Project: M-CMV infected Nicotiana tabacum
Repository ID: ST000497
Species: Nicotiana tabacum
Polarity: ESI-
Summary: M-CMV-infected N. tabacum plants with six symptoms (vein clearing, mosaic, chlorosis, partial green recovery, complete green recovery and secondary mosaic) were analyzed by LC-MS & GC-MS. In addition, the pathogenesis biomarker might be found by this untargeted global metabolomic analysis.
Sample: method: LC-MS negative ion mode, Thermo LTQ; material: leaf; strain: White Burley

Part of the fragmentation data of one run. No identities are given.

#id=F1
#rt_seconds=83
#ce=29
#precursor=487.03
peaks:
mz: 199.93; h: 3
mz: 243.07; h: 100
//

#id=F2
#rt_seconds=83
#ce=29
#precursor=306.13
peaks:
mz: 132.93; h: 100
mz: 133.97; h: 6
mz: 189.89; h: 7
mz: 253.88; h: 5
mz: 261.12; h: 12
mz: 262.05; h: 8
mz: 279.18; h: 5
mz: 287.21; h: 32
mz: 288.23; h: 49
mz: 306.24; h: 43
//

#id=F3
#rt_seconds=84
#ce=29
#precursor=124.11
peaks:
mz: 61.78; h: 100
mz: 79.20; h: 21
mz: 79.83; h: 68
mz: 91.86; h: 2
mz: 92.93; h: 1
mz: 96.89; h: 4
mz: 103.93; h: 4
mz: 104.94; h: 11
mz: 105.99; h: 2
mz: 123.80; h: 30
//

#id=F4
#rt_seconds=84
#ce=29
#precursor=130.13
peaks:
mz: 84.92; h: 1
mz: 129.95; h: 100
//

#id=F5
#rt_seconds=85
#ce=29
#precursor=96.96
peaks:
mz: 52.79; h: 3
mz: 96.68; h: 100
//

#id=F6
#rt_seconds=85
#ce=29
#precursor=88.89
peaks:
mz: 87.97; h: 17
mz: 88.76; h: 100
//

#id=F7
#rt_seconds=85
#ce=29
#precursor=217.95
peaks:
mz: 87.78; h: 100
mz: 145.75; h: 6
mz: 173.01; h: 2
//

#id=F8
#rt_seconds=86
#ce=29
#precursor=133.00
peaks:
mz: 132.97; h: 100
//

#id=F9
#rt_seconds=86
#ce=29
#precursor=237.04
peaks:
mz: 70.84; h: 2
mz: 100.79; h: 10
mz: 112.95; h: 4
mz: 124.89; h: 1
mz: 142.81; h: 5
mz: 158.94; h: 3
mz: 160.98; h: 100
mz: 161.99; h: 2
mz: 192.73; h: 3
//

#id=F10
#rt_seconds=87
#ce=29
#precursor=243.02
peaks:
mz: 96.70; h: 9
mz: 110.90; h: 2
mz: 162.95; h: 96
mz: 163.99; h: 7
mz: 170.79; h: 100
mz: 171.89; h: 7
mz: 199.99; h: 8
mz: 214.84; h: 1
//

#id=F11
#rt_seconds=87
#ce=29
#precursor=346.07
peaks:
mz: 210.96; h: 100
mz: 211.94; h: 2
//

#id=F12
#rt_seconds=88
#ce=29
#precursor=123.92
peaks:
mz: 59.72; h: 2
mz: 61.68; h: 100
mz: 78.84; h: 8
mz: 79.65; h: 67
mz: 91.97; h: 2
mz: 103.61; h: 4
mz: 104.72; h: 7
mz: 105.68; h: 3
mz: 123.82; h: 17
//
